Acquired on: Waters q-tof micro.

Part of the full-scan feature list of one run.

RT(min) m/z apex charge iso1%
8.20 969.858 4.5e3 - -
8.21 912.832 1.7e3 - -
8.21 858.779 1.6e3 - -
8.21 863.804 1.4e3 - -
8.21 949.757 6.2e3 1 66
8.21 910.848 2.9e3 - -
8.21 1053.927 2.0e3 - -
8.21 926.749 2.0e3 - -
8.22 722.520 1.8e3 - -
8.22 915.773 1.5e3 - -
8.22 859.791 1.4e3 - -
8.22 910.819 7.9e3 1 56
8.22 932.858 6.4e3 1 40
8.22 603.534 2.8e3 1 37
8.22 577.520 7.1e3 - -
8.22 958.877 2.0e3 - -
8.23 790.559 2.0e3 1 29
8.23 578.521 2.9e3 - -
8.23 889.768 2.9e3 - -
8.23 874.720 2.7e3 - -
8.24 884.800 9.8e3 1 53
8.24 890.760 1.5e3 - -
8.24 927.816 2.8e3 - -
8.24 975.766 1.9e3 - -
8.25 880.819 7.9e3 - -
8.25 907.858 2.2e3 - -
8.25 832.751 1.6e3 1 72
8.26 551.501 6.2e3 1 45
8.26 940.844 1.7e3 - -
8.26 864.789 1.3e3 - -
8.27 957.863 2.4e3 - -
8.27 859.785 2.1e3 - -
8.27 664.457 3.4e3 - -
8.27 863.758 1.4e3 - -
8.28 673.590 9.2e3 1 55
8.28 858.783 4.1e3 - -
8.28 149.133 2.1e3 - -
8.28 962.846 1.7e3 1 37
8.28 668.634 1.0e4 1 59
8.28 982.873 4.0e3 - -
